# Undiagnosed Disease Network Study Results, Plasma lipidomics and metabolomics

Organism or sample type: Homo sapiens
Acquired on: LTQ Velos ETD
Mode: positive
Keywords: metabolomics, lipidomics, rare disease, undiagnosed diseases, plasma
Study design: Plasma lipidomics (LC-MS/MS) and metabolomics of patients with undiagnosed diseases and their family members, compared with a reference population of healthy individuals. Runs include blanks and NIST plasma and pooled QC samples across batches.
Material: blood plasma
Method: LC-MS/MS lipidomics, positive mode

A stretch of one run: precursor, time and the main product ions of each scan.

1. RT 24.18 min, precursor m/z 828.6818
| m/z | rel. int. |
|---|---|
| 184.0392 | 100 |
| 798.4731 | 18 |
| 799.4596 | 11 |

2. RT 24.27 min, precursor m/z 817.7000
| m/z | rel. int. |
|---|---|
| 184.0275 | 100 |
| 185.0575 | 28 |
| 186.0730 | 9 |
| 799.7598 | 27 |

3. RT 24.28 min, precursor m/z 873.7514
| m/z | rel. int. |
|---|---|
| 184.0698 | 9 |
| 518.9688 | 10 |
| 590.4462 | 20 |
| 617.6503 | 13 |
| 634.6579 | 9 |
| 635.4746 | 45 |
| 688.8605 | 9 |
| 690.3448 | 67 |
| 705.4401 | 8 |
| 741.5899 | 13 |
| 749.6711 | 12 |
| 762.1992 | 9 |
| 796.8653 | 8 |
| 813.7012 | 15 |
| 814.6349 | 19 |
| 815.7169 | 39 |
| 837.7421 | 42 |
| 838.7391 | 28 |
| 843.5876 | 13 |
| 844.4838 | 11 |
| 845.2575 | 10 |
| 853.7271 | 10 |
| 854.5212 | 9 |
| 855.6653 | 100 |
| 856.6385 | 51 |
| 857.9210 | 10 |
| 860.2309 | 8 |
| 864.4787 | 11 |

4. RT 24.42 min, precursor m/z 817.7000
| m/z | rel. int. |
|---|---|
| 184.0830 | 100 |
| 185.0421 | 30 |
| 186.1227 | 11 |
| 799.8325 | 30 |

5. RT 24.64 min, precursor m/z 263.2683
| m/z | rel. int. |
|---|---|
| 104.9920 | 100 |

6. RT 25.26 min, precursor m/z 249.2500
| m/z | rel. int. |
|---|---|
| 118.1121 | 26 |
| 132.0904 | 100 |
| 231.1301 | 14 |

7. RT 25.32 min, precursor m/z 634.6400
| m/z | rel. int. |
|---|---|
| 252.2687 | 11 |
| 253.2720 | 13 |
| 264.2685 | 81 |
| 265.2716 | 100 |
| 266.2792 | 27 |
| 282.2790 | 20 |
| 283.2824 | 25 |
| 284.2862 | 6 |
| 368.3884 | 11 |
| 369.3920 | 4 |
| 616.6375 | 21 |
| 634.6440 | 6 |

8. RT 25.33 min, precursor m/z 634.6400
| m/z | rel. int. |
|---|---|
| 266.3064 | 13 |
| 603.7679 | 14 |
| 604.7205 | 7 |
| 615.7924 | 100 |
| 616.6107 | 57 |

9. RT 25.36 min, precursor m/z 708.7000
| m/z | rel. int. |
|---|---|
| 308.8770 | 6 |
| 311.2677 | 7 |
| 339.2980 | 4 |
| 411.4562 | 10 |
| 435.3958 | 5 |
| 523.5328 | 4 |
| 579.2656 | 6 |
| 631.8509 | 5 |
| 632.7083 | 46 |
| 648.5367 | 14 |
| 649.5272 | 14 |
| 650.7049 | 100 |
| 651.8429 | 4 |
| 652.4929 | 6 |
| 662.6118 | 7 |
| 663.4968 | 51 |
| 664.3840 | 7 |
| 665.2837 | 5 |
| 666.1736 | 5 |
| 672.4975 | 6 |
| 673.5449 | 6 |
| 690.6019 | 84 |
| 691.4916 | 33 |
| 699.9623 | 6 |

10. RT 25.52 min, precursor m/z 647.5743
| m/z | rel. int. |
|---|---|
| 264.2683 | 13 |
| 265.2719 | 8 |
| 266.2841 | 12 |
| 267.2874 | 9 |
| 278.2841 | 100 |
| 279.2305 | 4 |
| 279.2871 | 72 |
| 296.2945 | 21 |
| 297.2978 | 15 |
| 319.2626 | 4 |
| 359.2943 | 5 |
| 371.2938 | 5 |
| 647.5752 | 62 |

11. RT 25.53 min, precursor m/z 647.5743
| m/z | rel. int. |
|---|---|
| 264.3287 | 9 |
| 278.3458 | 79 |
| 279.3064 | 35 |
| 296.3432 | 7 |
| 368.4343 | 5 |
| 369.4387 | 4 |
| 616.7360 | 12 |
| 617.7410 | 15 |
| 628.7811 | 69 |
| 629.7227 | 100 |

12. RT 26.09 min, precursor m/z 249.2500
| m/z | rel. int. |
|---|---|
| 118.1254 | 30 |
| 132.1515 | 100 |
| 231.1408 | 13 |

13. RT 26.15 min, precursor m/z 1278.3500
| m/z | rel. int. |
|---|---|
| 267.0677 | 8 |
| 281.0036 | 43 |
| 282.0597 | 12 |
| 283.0155 | 7 |
| 299.0805 | 6 |
| 325.0153 | 12 |
| 325.8994 | 6 |
| 326.9216 | 8 |
| 341.0039 | 27 |
| 341.9760 | 10 |
| 343.0976 | 8 |
| 355.0571 | 100 |
| 356.0640 | 39 |
| 357.0625 | 24 |
| 358.9721 | 8 |
| 415.0012 | 6 |
| 429.0683 | 84 |
| 430.0839 | 42 |
| 431.0530 | 37 |
| 503.0728 | 47 |
| 504.1139 | 23 |
| 505.0986 | 33 |
| 577.1462 | 7 |
| 579.1252 | 5 |
| 1245.2365 | 6 |
| 1260.0265 | 6 |
| 1260.6624 | 6 |
| 1261.3911 | 20 |

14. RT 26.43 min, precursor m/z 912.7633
| m/z | rel. int. |
|---|---|
| 601.5826 | 100 |
| 603.5724 | 18 |
| 613.5056 | 5 |
| 877.8563 | 7 |
| 895.2339 | 12 |
| 895.8452 | 84 |

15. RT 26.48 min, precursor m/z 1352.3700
| m/z | rel. int. |
|---|---|
| 281.0937 | 23 |
| 282.0104 | 7 |
| 283.0439 | 6 |
| 325.0485 | 12 |
| 325.9712 | 8 |
| 326.9302 | 10 |
| 340.9848 | 29 |
| 342.1044 | 12 |
| 343.0544 | 9 |
| 355.0593 | 100 |
| 356.0419 | 35 |
| 357.0364 | 24 |
| 359.0055 | 4 |
| 369.1763 | 5 |
| 415.0954 | 5 |
| 416.0714 | 4 |
| 429.0405 | 95 |
| 430.0659 | 45 |
| 431.1259 | 36 |
| 503.0640 | 40 |
| 504.1705 | 22 |
| 505.1071 | 19 |
| 577.1407 | 7 |
| 578.1586 | 4 |
| 579.2029 | 7 |
| 1318.6934 | 5 |
| 1334.3490 | 9 |
| 1335.3816 | 17 |

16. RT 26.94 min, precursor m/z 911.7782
| m/z | rel. int. |
|---|---|
| 291.3554 | 1 |
| 347.2517 | 1 |
| 589.5769 | 1 |
| 603.5710 | 2 |
| 651.5190 | 1 |
| 655.5605 | 1 |
| 781.5040 | 1 |
| 826.3656 | 1 |
| 851.7959 | 2 |
| 853.4554 | 1 |
| 865.9093 | 1 |
| 876.7987 | 1 |
| 893.2087 | 3 |
| 893.9492 | 5 |
| 894.9003 | 3 |
| 911.7710 | 100 |

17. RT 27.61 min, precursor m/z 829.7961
| m/z | rel. int. |
|---|---|
| 95.0852 | 6 |
| 109.1015 | 4 |
| 123.1171 | 4 |
| 157.8585 | 4 |
| 184.0189 | 4 |
| 225.2208 | 5 |
| 271.2177 | 4 |
| 272.2970 | 11 |
| 299.2581 | 4 |
| 299.8854 | 4 |
| 390.8651 | 5 |
| 435.7102 | 5 |
| 523.4709 | 48 |
| 570.5463 | 100 |
| 810.5707 | 4 |

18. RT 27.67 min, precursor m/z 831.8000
| m/z | rel. int. |
|---|---|
| 523.5602 | 13 |
| 524.5546 | 36 |
| 525.5245 | 33 |
| 570.6740 | 26 |
| 571.6603 | 90 |
| 572.6011 | 100 |
| 814.8690 | 14 |

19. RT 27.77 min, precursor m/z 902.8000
| m/z | rel. int. |
|---|---|
| 601.6424 | 30 |
| 602.6718 | 97 |
| 603.6462 | 100 |
| 604.6151 | 43 |
| 605.6296 | 38 |
| 867.9172 | 11 |
| 884.9756 | 19 |
| 885.9434 | 98 |

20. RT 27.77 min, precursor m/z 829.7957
| m/z | rel. int. |
|---|---|
| 523.5568 | 43 |
| 570.0269 | 12 |
| 570.6419 | 100 |
| 812.8694 | 7 |

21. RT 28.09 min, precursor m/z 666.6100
| m/z | rel. int. |
|---|---|
| 283.2620 | 8 |
| 311.3459 | 100 |
| 369.4192 | 22 |
| 370.3733 | 51 |
| 371.3979 | 37 |
| 535.4982 | 5 |
| 536.4718 | 5 |
| 537.4041 | 5 |
| 553.4049 | 7 |
| 554.4519 | 6 |
| 606.4758 | 9 |
| 607.4485 | 7 |
| 608.4719 | 10 |
| 609.3947 | 20 |
| 610.4636 | 46 |
| 630.7824 | 5 |
| 631.7204 | 6 |
| 648.6233 | 55 |
| 649.5414 | 32 |

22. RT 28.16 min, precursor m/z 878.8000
| m/z | rel. int. |
|---|---|
| 95.0852 | 5 |
| 265.2522 | 9 |
| 266.2558 | 8 |
| 577.5184 | 28 |
| 578.5214 | 95 |
| 579.5249 | 100 |
| 603.5339 | 13 |
| 604.5372 | 50 |
| 605.5408 | 57 |

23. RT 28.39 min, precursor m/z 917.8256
| m/z | rel. int. |
|---|---|
| 590.6884 | 4 |
| 592.6398 | 5 |
| 601.7330 | 10 |
| 602.6809 | 17 |
| 603.6082 | 29 |
| 604.6053 | 46 |
| 617.6249 | 58 |
| 618.6155 | 100 |
| 619.7465 | 9 |
| 620.6343 | 14 |
| 629.5995 | 8 |
| 630.6255 | 14 |
| 632.7028 | 5 |
| 644.6785 | 9 |
| 857.7506 | 4 |
| 882.9980 | 8 |
| 899.2384 | 6 |
| 900.1410 | 16 |
| 900.9354 | 59 |

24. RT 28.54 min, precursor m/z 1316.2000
| m/z | rel. int. |
|---|---|
| 311.3805 | 7 |
| 567.5166 | 6 |
| 909.8401 | 4 |
| 947.9567 | 9 |
| 1011.8417 | 6 |
| 1164.8821 | 4 |
| 1242.6913 | 6 |
| 1256.0905 | 11 |
| 1265.2722 | 13 |
| 1266.2245 | 11 |
| 1281.2419 | 10 |
| 1298.2095 | 100 |
| 1299.3911 | 31 |

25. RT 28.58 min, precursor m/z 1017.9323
| m/z | rel. int. |
|---|---|
| 369.4078 | 100 |
| 493.4995 | 9 |
| 565.5640 | 8 |
| 647.6583 | 25 |
| 649.6786 | 58 |
| 729.7675 | 5 |

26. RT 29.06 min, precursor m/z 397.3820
| m/z | rel. int. |
|---|---|
| 135.1668 | 40 |
| 147.1681 | 33 |
| 149.1850 | 28 |
| 161.1801 | 44 |
| 163.1934 | 16 |
| 175.2036 | 31 |
| 189.2130 | 39 |
| 201.2260 | 11 |
| 203.2140 | 41 |
| 215.2200 | 28 |
| 217.2150 | 19 |
| 229.1999 | 25 |
| 233.2604 | 11 |
| 243.2255 | 69 |
| 247.2607 | 19 |
| 257.2516 | 61 |
| 261.2899 | 41 |
| 271.2521 | 15 |
| 273.2766 | 10 |
| 275.2900 | 16 |
| 285.3024 | 26 |
| 287.2587 | 34 |
| 299.3025 | 28 |
| 301.3027 | 27 |
| 313.3075 | 10 |
| 315.3159 | 38 |
| 341.3306 | 10 |
| 397.3791 | 100 |

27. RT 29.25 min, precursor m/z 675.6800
| m/z | rel. int. |
|---|---|
| 305.2600 | 72 |
| 306.2503 | 100 |
| 307.2417 | 39 |
| 369.3408 | 8 |
| 370.3384 | 5 |
| 657.6298 | 5 |

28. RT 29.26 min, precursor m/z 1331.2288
| m/z | rel. int. |
|---|---|
| 666.7549 | 4 |
| 673.7562 | 34 |
| 680.6683 | 18 |
| 689.4891 | 5 |
| 697.3604 | 4 |
| 759.4681 | 5 |
| 767.8698 | 6 |
| 868.1195 | 5 |
| 945.8271 | 6 |
| 950.8994 | 4 |
| 956.6344 | 6 |
| 962.5826 | 8 |
| 1037.1782 | 7 |
| 1067.3472 | 6 |
| 1076.0077 | 7 |
| 1140.6824 | 3 |
| 1201.3429 | 5 |
| 1242.6743 | 5 |
| 1271.4393 | 16 |
| 1273.6069 | 9 |
| 1287.1012 | 6 |
| 1288.2924 | 13 |
| 1289.3442 | 5 |
| 1300.9690 | 9 |
| 1312.6748 | 14 |
| 1313.8430 | 12 |
| 1322.3964 | 9 |
| 1331.2289 | 100 |

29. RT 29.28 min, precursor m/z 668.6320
| m/z | rel. int. |
|---|---|
| 283.3419 | 24 |
| 311.3334 | 19 |
| 369.3797 | 100 |
| 650.5914 | 17 |
| 651.4846 | 7 |
| 668.6266 | 58 |

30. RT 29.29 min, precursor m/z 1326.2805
| m/z | rel. int. |
|---|---|
| 435.2693 | 15 |
| 651.6484 | 17 |
| 685.6041 | 31 |
| 747.6103 | 17 |
| 776.9713 | 25 |
| 790.5834 | 19 |
| 820.1301 | 45 |
| 925.3727 | 23 |
| 972.9695 | 27 |
| 1001.8951 | 34 |
| 1024.5931 | 18 |
| 1085.2950 | 23 |
| 1108.8745 | 23 |
| 1118.1453 | 27 |
| 1142.7472 | 18 |
| 1152.5646 | 18 |
| 1225.2472 | 21 |
| 1251.7657 | 19 |
| 1267.2285 | 20 |
| 1269.2297 | 83 |
| 1274.3046 | 54 |
| 1276.9664 | 19 |
| 1281.7903 | 15 |
| 1284.1608 | 58 |
| 1290.2219 | 24 |
| 1296.4011 | 23 |
| 1297.2456 | 38 |
| 1309.2115 | 100 |

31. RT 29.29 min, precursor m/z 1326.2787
| m/z | rel. int. |
|---|---|
| 371.2928 | 7 |
| 425.3909 | 8 |
| 456.1776 | 9 |
| 546.3781 | 10 |
| 575.6685 | 21 |
| 674.5458 | 42 |
| 675.7896 | 10 |
| 837.6968 | 5 |
| 902.6919 | 4 |
| 939.3870 | 11 |
| 991.9648 | 6 |
| 1015.3479 | 7 |
| 1125.8909 | 20 |
| 1138.1367 | 4 |
| 1150.3911 | 12 |
| 1161.0286 | 8 |
| 1166.4816 | 8 |
| 1196.1422 | 4 |
| 1240.9242 | 6 |
| 1265.3458 | 6 |
| 1278.7963 | 6 |
| 1289.4634 | 5 |
| 1295.9172 | 7 |
| 1304.8914 | 6 |
| 1307.3087 | 7 |
| 1308.3453 | 6 |
| 1314.0022 | 11 |
| 1326.2777 | 100 |

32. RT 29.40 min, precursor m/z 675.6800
| m/z | rel. int. |
|---|---|
| 305.2730 | 100 |
| 306.2260 | 100 |
| 307.2526 | 31 |
| 370.3575 | 6 |

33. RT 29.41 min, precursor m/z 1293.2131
| m/z | rel. int. |
|---|---|
| 441.2571 | 17 |
| 663.1874 | 13 |
| 767.2128 | 12 |
| 910.2602 | 13 |
| 925.6529 | 12 |
| 982.2433 | 11 |
| 1002.1971 | 16 |
| 1041.9453 | 57 |
| 1050.0090 | 14 |
| 1059.9913 | 27 |
| 1079.0441 | 16 |
| 1098.1466 | 13 |
| 1111.8395 | 14 |
| 1159.3663 | 17 |
| 1161.7203 | 13 |
| 1163.0104 | 14 |
| 1175.7581 | 12 |
| 1191.3057 | 20 |
| 1209.0240 | 12 |
| 1219.4199 | 18 |
| 1230.5079 | 19 |
| 1233.2598 | 57 |
| 1235.4496 | 32 |
| 1237.8728 | 19 |
| 1238.7992 | 11 |
| 1257.1033 | 11 |
| 1274.5502 | 29 |
| 1275.5033 | 100 |

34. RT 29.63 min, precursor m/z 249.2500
| m/z | rel. int. |
|---|---|
| 118.1056 | 31 |
| 132.1139 | 100 |
| 231.1750 | 11 |

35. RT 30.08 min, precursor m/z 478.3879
| m/z | rel. int. |
|---|---|
| 251.2020 | 3 |
| 347.2034 | 7 |
| 348.2665 | 4 |
| 364.2371 | 3 |
| 379.1276 | 3 |
| 382.2549 | 3 |
| 390.3653 | 5 |
| 391.2679 | 7 |
| 393.1627 | 7 |
| 394.1580 | 3 |
| 401.1520 | 3 |
| 402.3685 | 3 |
| 415.3033 | 4 |
| 416.4225 | 4 |
| 418.2973 | 17 |
| 419.2329 | 20 |
| 420.2642 | 10 |
| 421.2682 | 14 |
| 434.3651 | 5 |
| 435.2084 | 7 |
| 436.1968 | 3 |
| 437.1710 | 6 |
| 442.1279 | 4 |
| 443.1696 | 10 |
| 460.4095 | 33 |
| 461.2985 | 46 |
| 462.4482 | 3 |
| 478.3822 | 100 |

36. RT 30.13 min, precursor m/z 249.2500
| m/z | rel. int. |
|---|---|
| 118.1306 | 28 |
| 132.1576 | 100 |
| 231.1952 | 10 |

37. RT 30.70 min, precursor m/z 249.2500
| m/z | rel. int. |
|---|---|
| 118.1407 | 26 |
| 132.1321 | 100 |
| 231.2141 | 11 |

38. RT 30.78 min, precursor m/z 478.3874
| m/z | rel. int. |
|---|---|
| 156.9985 | 4 |
| 305.2476 | 3 |
| 329.2640 | 4 |
| 347.2270 | 6 |
| 348.2781 | 4 |
| 349.1592 | 4 |
| 365.2262 | 6 |
| 378.2427 | 3 |
| 390.3557 | 6 |
| 391.1897 | 5 |
| 393.2400 | 8 |
| 394.3499 | 3 |
| 415.2933 | 5 |
| 417.3801 | 7 |
| 418.2778 | 17 |
| 419.1949 | 23 |
| 420.1816 | 7 |
| 421.1535 | 11 |
| 433.2831 | 5 |
| 434.1904 | 4 |
| 435.2773 | 7 |
| 437.2002 | 4 |
| 442.2299 | 9 |
| 443.2951 | 10 |
| 460.2880 | 51 |
| 461.2740 | 53 |
| 469.3793 | 6 |
| 478.3847 | 100 |

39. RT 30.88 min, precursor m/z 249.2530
| m/z | rel. int. |
|---|---|
| 118.1169 | 29 |
| 132.1373 | 100 |
| 231.1548 | 12 |

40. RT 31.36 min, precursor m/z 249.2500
| m/z | rel. int. |
|---|---|
| 118.1286 | 30 |
| 132.1393 | 100 |
| 231.1660 | 11 |

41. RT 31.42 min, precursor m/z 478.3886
| m/z | rel. int. |
|---|---|
| 122.9928 | 3 |
| 303.1763 | 4 |
| 307.3214 | 3 |
| 348.2092 | 3 |
| 361.1524 | 4 |
| 365.2477 | 4 |
| 377.1458 | 4 |
| 391.3066 | 8 |
| 393.0300 | 12 |
| 394.2606 | 3 |
| 404.3532 | 4 |
| 405.3129 | 3 |
| 415.3262 | 7 |
| 418.3850 | 18 |
| 419.1935 | 20 |
| 420.2840 | 15 |
| 421.1858 | 13 |
| 433.4609 | 7 |
| 434.4643 | 3 |
| 435.3197 | 6 |
| 442.2513 | 5 |
| 443.2778 | 9 |
| 459.4994 | 5 |
| 460.3642 | 42 |
| 461.3012 | 49 |
| 462.2359 | 3 |
| 469.6711 | 5 |
| 478.3951 | 100 |

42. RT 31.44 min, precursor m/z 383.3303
| m/z | rel. int. |
|---|---|
| 123.0894 | 1 |
| 137.0459 | 1 |
| 157.1407 | 1 |
| 195.1652 | 1 |
| 197.0820 | 1 |
| 209.0993 | 1 |
| 211.2017 | 1 |
| 213.1960 | 1 |
| 225.2354 | 1 |
| 239.2068 | 1 |
| 247.2604 | 1 |
| 251.1255 | 1 |
| 253.1410 | 2 |
| 267.1814 | 1 |
| 271.1384 | 1 |
| 281.1309 | 1 |
| 295.1486 | 2 |
| 301.1900 | 2 |
| 309.1555 | 1 |
| 323.2023 | 3 |
| 325.1136 | 2 |
| 327.1208 | 4 |
| 337.2914 | 1 |
| 339.1625 | 1 |
| 347.2062 | 1 |
| 365.2546 | 10 |
| 366.3262 | 1 |
| 383.3315 | 100 |

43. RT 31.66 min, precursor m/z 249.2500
| m/z | rel. int. |
|---|---|
| 118.1099 | 28 |
| 132.1171 | 100 |
| 231.1480 | 11 |

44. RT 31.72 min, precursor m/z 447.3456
| m/z | rel. int. |
|---|---|
| 85.1022 | 30 |
| 86.1210 | 10 |
| 99.1100 | 28 |
| 100.1065 | 10 |
| 141.1158 | 86 |
| 142.1472 | 44 |
| 149.0571 | 8 |
| 150.0344 | 5 |
| 169.0581 | 4 |
| 289.2362 | 53 |
| 290.1447 | 100 |
| 307.1738 | 14 |
| 308.1944 | 33 |
| 363.2321 | 5 |
| 388.1650 | 11 |
| 389.1241 | 4 |
| 403.3833 | 4 |
| 413.2227 | 8 |
| 429.5172 | 5 |
| 430.3563 | 23 |
| 431.2055 | 22 |
| 447.3407 | 90 |

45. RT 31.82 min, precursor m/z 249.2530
| m/z | rel. int. |
|---|---|
| 118.1252 | 30 |
| 132.0941 | 100 |
| 231.1300 | 10 |

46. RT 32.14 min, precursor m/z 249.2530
| m/z | rel. int. |
|---|---|
| 118.1225 | 29 |
| 132.1098 | 100 |
| 231.1067 | 11 |

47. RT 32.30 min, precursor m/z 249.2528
| m/z | rel. int. |
|---|---|
| 118.1081 | 32 |
| 132.1132 | 100 |
| 231.2363 | 11 |

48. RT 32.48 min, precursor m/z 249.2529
| m/z | rel. int. |
|---|---|
| 118.1013 | 29 |
| 132.1281 | 100 |
| 231.1190 | 12 |

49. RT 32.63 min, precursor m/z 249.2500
| m/z | rel. int. |
|---|---|
| 118.1170 | 29 |
| 132.1001 | 100 |
| 231.1157 | 11 |

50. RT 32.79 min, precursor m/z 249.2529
| m/z | rel. int. |
|---|---|
| 118.1082 | 31 |
| 132.1173 | 100 |
| 231.1302 | 12 |

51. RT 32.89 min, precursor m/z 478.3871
| m/z | rel. int. |
|---|---|
| 123.0274 | 6 |
| 268.8583 | 7 |
| 279.1699 | 8 |
| 347.3664 | 11 |
| 348.3508 | 8 |
| 349.2513 | 6 |
| 365.0495 | 15 |
| 390.2277 | 8 |
| 391.3062 | 9 |
| 393.2251 | 16 |
| 407.2852 | 7 |
| 415.1798 | 11 |
| 417.3752 | 18 |
| 418.2562 | 23 |
| 419.1534 | 32 |
| 420.2660 | 20 |
| 421.2386 | 21 |
| 432.3155 | 8 |
| 433.3824 | 8 |
| 434.3286 | 11 |
| 435.2994 | 9 |
| 437.2823 | 11 |
| 442.2738 | 16 |
| 443.2713 | 25 |
| 459.3701 | 15 |
| 460.3840 | 87 |
| 461.2616 | 100 |
| 462.2383 | 6 |
